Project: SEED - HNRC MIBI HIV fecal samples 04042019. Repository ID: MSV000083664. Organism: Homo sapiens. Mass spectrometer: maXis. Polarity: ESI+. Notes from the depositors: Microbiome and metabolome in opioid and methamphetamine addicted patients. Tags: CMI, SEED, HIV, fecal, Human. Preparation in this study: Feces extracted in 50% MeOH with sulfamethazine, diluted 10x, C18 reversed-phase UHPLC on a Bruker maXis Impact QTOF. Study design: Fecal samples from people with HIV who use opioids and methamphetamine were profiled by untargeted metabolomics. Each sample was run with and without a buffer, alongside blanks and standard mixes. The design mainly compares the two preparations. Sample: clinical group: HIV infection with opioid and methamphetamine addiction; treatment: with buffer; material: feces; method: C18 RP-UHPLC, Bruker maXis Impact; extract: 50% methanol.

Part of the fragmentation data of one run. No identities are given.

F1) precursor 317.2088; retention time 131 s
261.130	100
159.113	43
129.101	23
317.210	20
136.079	17

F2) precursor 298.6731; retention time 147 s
191.103	100
150.064	16
174.078	15
192.109	11
134.045	10
120.079	9
84.081	9
109.051	6
157.136	5
176.076	4
151.073	4
70.067	4
129.104	4

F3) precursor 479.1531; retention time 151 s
479.153	100
129.101	7
191.103	6
145.098	5
267.117	4
84.080	3

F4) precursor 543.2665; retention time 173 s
279.133	100
110.071	38
70.066	20
280.136	17
195.087	17
336.203	16
439.158	16
510.194	10
324.132	10
393.225	6
482.197	6
440.168	5
182.082	5
318.192	4

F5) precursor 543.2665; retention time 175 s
279.134	100
110.071	31
336.203	19
439.156	18
70.066	16
195.087	15
280.136	15
510.201	13
237.134	7
440.157	7
324.129	6
318.190	5
482.197	5
136.075	5

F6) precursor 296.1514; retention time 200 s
120.081	100
293.649	82

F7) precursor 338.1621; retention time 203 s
129.102	100
217.114	62
335.653	62
173.079	58
110.071	57
120.079	57
197.102	56
84.081	52
303.141	50
338.163	47
86.097	46

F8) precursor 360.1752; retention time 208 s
86.098	100
360.176	88
99.044	58
347.164	55
331.172	52
303.141	45
120.082	44
305.150	39
159.090	35
199.179	32
136.075	28

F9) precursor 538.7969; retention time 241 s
538.797	100
133.085	25
89.060	16
177.111	10
144.077	7
166.090	4
221.138	2
535.787	2
102.067	2
134.089	2
188.104	1
124.079	1
536.290	1
178.114	1

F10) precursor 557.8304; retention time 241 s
133.085	100
89.059	69
177.111	58
144.076	37
221.138	21
166.089	20
124.080	10
155.098	9
102.067	9
188.103	8
134.089	8
178.114	7
90.064	5
131.069	5

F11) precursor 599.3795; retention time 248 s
471.268	100
596.351	81
346.184	45
345.180	36
470.264	31
597.354	26
472.270	22
347.186	7
166.086	5
473.273	3
595.347	2
126.091	2
180.101	2
167.089	2

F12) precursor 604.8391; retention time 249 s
604.837	100
133.085	56
89.059	29
177.112	24
102.067	13
144.077	11
124.080	10
166.089	7
146.094	6
134.088	5
221.138	4
175.096	4
188.102	4
155.097	3

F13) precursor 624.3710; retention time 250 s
622.028	100
540.005	13
133.085	5
477.987	4
558.015	4
89.059	3
393.971	3
475.993	2
177.111	2
455.986	2
415.971	2
413.977	2
331.953	1
468.249	1

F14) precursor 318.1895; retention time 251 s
140.052	100
127.049	50
214.117	30
91.054	28
171.094	25
131.085	20
117.069	17
157.100	16
129.069	15
197.091	13
100.075	11
141.054	10
271.143	6
128.059	6

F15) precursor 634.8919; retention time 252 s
465.284	100
448.259	100
449.264	27
466.289	26
361.191	18
133.085	15
214.118	14
197.092	8
89.059	8
177.112	8
508.214	6
127.050	6
447.274	6
401.139	5

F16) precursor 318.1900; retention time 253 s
140.052	100
127.050	52
214.118	30
91.054	28
171.095	26
131.085	21
117.070	16
157.100	14
129.069	14
197.092	12
100.075	11
141.055	9
271.143	8
143.085	6

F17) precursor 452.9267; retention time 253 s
133.086	100
89.060	93
177.111	92
144.076	61
166.090	34
450.294	21
110.070	20
375.202	18
277.094	16
221.137	15
331.170	14
188.103	14
437.237	14
156.077	12

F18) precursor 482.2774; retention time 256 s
133.084	100
89.060	90
144.075	58
177.110	56
166.088	26
221.134	17
102.067	13
277.098	13
353.188	12
188.102	12
233.068	10
163.026	10
331.177	10
232.127	10

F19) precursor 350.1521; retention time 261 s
166.086	100
180.047	96
152.051	59
198.057	28
148.074	14
181.051	12
167.088	12
126.091	11
83.085	5
182.042	5
153.051	4
106.065	4
84.087	3
235.144	2

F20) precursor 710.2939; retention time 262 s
392.199	100
554.252	83
113.059	58
156.011	35
318.063	33
393.201	28
69.034	24
555.254	24
241.099	23
263.175	12
245.164	11
556.252	10
434.211	10
202.158	9

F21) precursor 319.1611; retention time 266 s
98.006	100
116.016	63
127.049	33
159.022	33
91.055	32
117.069	29
303.115	18
100.075	16
131.084	16
129.069	14
250.159	11
252.174	11
84.043	10
113.071	7

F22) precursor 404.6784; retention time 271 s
98.005	100
127.049	65
214.120	29
116.016	25
361.189	25
197.090	24
100.076	21
172.043	18
131.085	17
157.099	14
154.030	11
203.083	10
304.140	10
91.054	10

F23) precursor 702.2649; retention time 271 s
702.265	100
612.234	5
699.255	3
546.224	3
613.234	2
699.757	2
700.262	1
129.101	1
572.203	1
547.228	1
614.236	1
456.189	1

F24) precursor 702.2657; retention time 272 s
702.265	100
612.234	5
546.225	3
699.259	2
572.200	2
613.236	1
699.759	1
700.259	1
547.228	1
654.234	1

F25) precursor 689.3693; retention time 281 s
689.371	100
392.202	11
113.060	10
129.102	9
302.073	6
538.253	5
156.012	5
617.250	4
136.073	4
110.070	3
245.123	3
498.226	3

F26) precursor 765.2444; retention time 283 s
609.203	100
610.205	32
373.015	31
309.053	31
113.059	22
458.104	19
611.206	11
69.033	7
310.058	6
391.027	6
374.018	6
375.017	5
129.102	5
612.202	4

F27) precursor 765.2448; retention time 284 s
609.202	100
610.207	43
309.054	30
373.015	28
113.059	26
458.103	19
611.203	16
391.029	12
69.035	9
459.108	7
374.015	6
310.054	6
610.276	6
375.026	5

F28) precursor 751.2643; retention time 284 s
595.224	100
295.074	41
596.230	34
113.059	31
359.035	25
444.125	19
377.045	14
597.219	13
445.127	10
296.077	9
129.103	9
361.048	8
69.034	8
120.079	7

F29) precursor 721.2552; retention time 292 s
565.213	100
265.063	59
329.025	53
566.217	36
414.114	33
113.059	29
567.212	11
69.034	11
347.035	11
330.027	10
266.064	8
415.116	7
331.035	7
416.112	5

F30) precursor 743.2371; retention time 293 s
743.236	100
587.190	2
120.080	2
613.168	2
567.215	2
129.102	1
588.193	1
575.320	1
113.059	1
740.234	1
614.190	1
72.081	1
740.720	1
210.115	1
